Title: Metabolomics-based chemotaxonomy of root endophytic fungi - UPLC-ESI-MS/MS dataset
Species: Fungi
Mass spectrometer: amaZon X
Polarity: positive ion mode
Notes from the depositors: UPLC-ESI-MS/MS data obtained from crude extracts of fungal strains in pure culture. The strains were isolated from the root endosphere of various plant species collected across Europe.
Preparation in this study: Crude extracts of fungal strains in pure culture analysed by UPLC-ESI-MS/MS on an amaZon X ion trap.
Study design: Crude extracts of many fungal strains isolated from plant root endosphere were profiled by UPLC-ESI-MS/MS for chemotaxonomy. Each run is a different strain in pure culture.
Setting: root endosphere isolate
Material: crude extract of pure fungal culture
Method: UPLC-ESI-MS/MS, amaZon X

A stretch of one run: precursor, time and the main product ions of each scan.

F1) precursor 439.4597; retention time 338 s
Mz = [421.1049, 281.1030, 422.1075, 236.0680, 180.9755, 311.0146, 403.1623, 254.0524, 292.9445, 328.9832]
ab = [100, 67, 61, 51, 39, 37, 34, 32, 29, 28]

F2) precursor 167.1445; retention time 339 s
Mz = [149.0880, 121.0232, 147.0135, 106.9913, 123.0884, 111.0633, 137.1010, 125.1067, 107.1351, 150.1154]
ab = [100, 79, 59, 58, 38, 30, 23, 17, 12, 12]

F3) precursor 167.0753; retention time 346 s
Mz = [149.0701, 109.1304, 121.0524, 106.9738, 123.0759, 147.0402, 150.0320, 136.9891, 125.0477, 111.1039]
ab = [100, 62, 39, 34, 32, 24, 20, 20, 13, 8]

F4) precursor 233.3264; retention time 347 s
Mz = [190.0125, 215.0262, 190.9571, 213.0165, 211.1157, 188.9561, 204.1494, 223.9281, 200.1781, 146.9656]
ab = [100, 95, 90, 78, 61, 61, 47, 44, 43, 41]

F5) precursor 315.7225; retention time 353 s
Mz = [298.0488, 269.0513, 198.0102, 180.0069, 299.0428, 182.0146, 251.0449, 270.0447, 280.0663, 213.9640]
ab = [100, 65, 39, 18, 10, 10, 6, 6, 6, 6]

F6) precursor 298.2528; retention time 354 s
Mz = [179.9885, 198.0085, 182.0326, 280.1006, 151.0079, 281.1296, 279.8416, 238.1320, 262.0630, 149.9905]
ab = [100, 70, 54, 51, 47, 22, 20, 15, 13, 13]

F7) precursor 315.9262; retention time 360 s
Mz = [267.0421, 296.0621, 286.0920, 213.9326, 216.0056, 268.1004, 150.9778, 168.9741, 269.0963, 298.0331]
ab = [100, 79, 70, 39, 38, 33, 24, 23, 23, 22]

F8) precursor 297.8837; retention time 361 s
Mz = [264.0622, 265.0089, 205.0389, 266.0554, 249.0365, 148.9950, 121.0645, 175.9654, 268.0146, 194.0236]
ab = [100, 14, 10, 10, 8, 7, 6, 5, 4, 4]

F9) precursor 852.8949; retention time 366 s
Mz = [706.4049, 707.3544, 398.3109, 708.3540, 399.3141]
ab = [100, 46, 23, 9, 8]

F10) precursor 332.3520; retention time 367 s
Mz = [285.0367, 286.0480, 296.0680, 267.0492, 214.0170, 314.0454, 215.9545, 313.0964, 169.0204]
ab = [100, 35, 30, 20, 15, 13, 11, 10, 5]

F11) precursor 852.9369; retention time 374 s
Mz = [706.3976, 707.3788, 398.2963, 708.3722, 399.2835, 380.2766]
ab = [100, 61, 25, 15, 10, 5]

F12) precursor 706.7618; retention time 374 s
Mz = [560.3029, 398.2675, 561.2935, 399.2418, 562.3018, 380.2109, 671.0758]
ab = [100, 57, 32, 13, 8, 6, 5]
